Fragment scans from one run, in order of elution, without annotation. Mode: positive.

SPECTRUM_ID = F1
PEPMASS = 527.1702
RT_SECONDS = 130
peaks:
184.0725: 9 | 185.0780: 4 | 186.0776: 6 | 327.2040: 6 | 454.1266: 10 | 457.1469: 29 | 471.1107: 8 | 510.1872: 100 | 510.4063: 6 | 527.1748: 58

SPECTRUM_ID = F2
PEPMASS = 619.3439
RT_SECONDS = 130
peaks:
88.1133: 100 | 89.1165: 19 | 531.2724: 5 | 532.2790: 6 | 559.4369: 3 | 617.4048: 3

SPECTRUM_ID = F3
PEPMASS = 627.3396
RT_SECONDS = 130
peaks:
97.0772: 35 | 139.1212: 4 | 371.2396: 3 | 554.2656: 4 | 567.2769: 5 | 569.2317: 28 | 591.3922: 5 | 592.4558: 4 | 610.2371: 10 | 627.3397: 100

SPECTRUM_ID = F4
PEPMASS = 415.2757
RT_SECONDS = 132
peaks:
119.0853: 4 | 295.1940: 100 | 313.2044: 3 | 355.2139: 20 | 355.2508: 5 | 415.2805: 27

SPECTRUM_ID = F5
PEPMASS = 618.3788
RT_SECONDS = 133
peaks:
88.1132: 100 | 531.2746: 5 | 558.4402: 19 | 559.1697: 10 | 600.4590: 5

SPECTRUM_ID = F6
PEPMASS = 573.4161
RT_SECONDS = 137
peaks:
146.9786: 9 | 387.2135: 9 | 453.1776: 100 | 487.2794: 39 | 513.3315: 36 | 514.3113: 28 | 554.3303: 17 | 555.3269: 25 | 555.4377: 75 | 555.4644: 14

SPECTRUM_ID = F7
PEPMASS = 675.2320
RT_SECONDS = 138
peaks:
184.0716: 13 | 547.3405: 9 | 614.1737: 7 | 615.1810: 100 | 616.1517: 19 | 616.1824: 29 | 617.1835: 81 | 617.4816: 8 | 640.4422: 12 | 675.2386: 14

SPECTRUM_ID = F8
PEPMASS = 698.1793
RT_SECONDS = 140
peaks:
515.3702: 4 | 521.1396: 10 | 546.3519: 3 | 594.1673: 17 | 638.1588: 100 | 639.3621: 5 | 656.1727: 5 | 698.1786: 56

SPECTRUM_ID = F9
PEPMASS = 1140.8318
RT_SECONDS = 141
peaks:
487.2775: 6 | 546.3531: 100 | 547.3588: 2 | 1140.8390: 82

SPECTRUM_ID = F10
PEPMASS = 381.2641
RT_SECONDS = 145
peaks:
321.2108: 100 | 322.2155: 2

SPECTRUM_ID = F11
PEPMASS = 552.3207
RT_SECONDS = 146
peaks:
88.1137: 21 | 184.0738: 9 | 235.1469: 3 | 455.1367: 4 | 496.3450: 3 | 511.1996: 4 | 534.3818: 5 | 535.2911: 4 | 535.4262: 5 | 552.3256: 100

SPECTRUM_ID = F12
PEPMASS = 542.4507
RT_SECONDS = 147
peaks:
133.0860: 4 | 327.2024: 6 | 328.2057: 13 | 329.2057: 12 | 471.4175: 5 | 483.2464: 3 | 489.4309: 6 | 507.4358: 6 | 525.4350: 13 | 542.4523: 100

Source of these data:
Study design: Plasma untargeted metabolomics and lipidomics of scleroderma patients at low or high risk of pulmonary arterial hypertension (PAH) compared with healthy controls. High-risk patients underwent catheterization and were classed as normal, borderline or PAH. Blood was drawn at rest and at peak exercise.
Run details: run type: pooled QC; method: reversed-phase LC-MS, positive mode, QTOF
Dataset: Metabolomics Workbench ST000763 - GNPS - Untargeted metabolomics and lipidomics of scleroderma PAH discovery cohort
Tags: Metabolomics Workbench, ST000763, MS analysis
